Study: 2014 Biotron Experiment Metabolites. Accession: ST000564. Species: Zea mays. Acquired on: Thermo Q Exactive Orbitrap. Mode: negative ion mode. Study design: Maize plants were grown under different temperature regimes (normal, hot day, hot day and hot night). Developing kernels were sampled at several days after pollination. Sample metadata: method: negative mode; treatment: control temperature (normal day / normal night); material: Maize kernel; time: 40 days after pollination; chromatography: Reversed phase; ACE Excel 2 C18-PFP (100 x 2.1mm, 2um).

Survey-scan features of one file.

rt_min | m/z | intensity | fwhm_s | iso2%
0.29 | 198.9360 | 1.2e6 | 34 | -
0.33 | 91.0031 | 4.9e6 | 4 | -
0.33 | 87.0082 | 4.0e5 | 37 | -
0.35 | 174.9558 | 3.6e6 | 33 | -
0.36 | 242.9434 | 9.2e5 | 33 | -
0.38 | 91.0031 | 5.0e6 | 5 | -
0.40 | 180.9732 | 1.4e6 | 35 | -
0.44 | 88.9875 | 5.9e6 | 18 | -
0.48 | 248.9603 | 6.7e5 | 33 | -
0.49 | 91.0031 | 4.9e6 | 4 | -
0.52 | 172.9370 | 5.5e5 | 34 | -
0.54 | 88.9875 | 6.3e6 | 7 | 1
0.54 | 91.0031 | 5.1e6 | 3 | -
0.54 | 200.9652 | 9.2e5 | 31 | -
0.56 | 156.9752 | 7.4e5 | 30 | -
0.58 | 164.9569 | 6.1e5 | 33 | -
0.59 | 112.9855 | 8.2e6 | 35 | -
0.59 | 310.9305 | 3.5e5 | 32 | -
0.60 | 110.9697 | 4.1e5 | 31 | -
0.60 | 116.9827 | 3.9e5 | 34 | -
0.60 | 96.9692 | 7.6e5 | 35 | -
0.65 | 294.9532 | 8.0e5 | 4 | 13
0.65 | 170.8329 | 7.2e5 | 3 | 51
0.65 | 168.8360 | 5.1e5 | 3 | -
0.65 | 224.9502 | 4.2e5 | 4 | 12
0.65 | 226.9661 | 3.3e6 | 4 | -
0.65 | 148.9495 | 7.0e5 | 4 | 43
0.65 | 408.9329 | 3.9e5 | 3 | 27
0.66 | 290.9479 | 5.2e5 | 3 | 13
0.67 | 130.9836 | 2.3e6 | 4 | 15
0.67 | 156.9628 | 1.3e6 | 3 | 13
0.67 | 386.9392 | 1.3e6 | 2 | -
0.67 | 340.9457 | 9.8e5 | 3 | 26
0.67 | 246.9594 | 7.8e5 | 3 | -
0.67 | 387.9394 | 5.5e5 | 2 | -
0.67 | 262.9297 | 5.3e5 | 3 | 60
0.67 | 270.9429 | 4.9e5 | 2 | -
0.67 | 114.9885 | 4.7e5 | 3 | 16
0.67 | 158.9785 | 2.0e7 | 4 | 14
0.67 | 272.9591 | 8.5e6 | 3 | 27
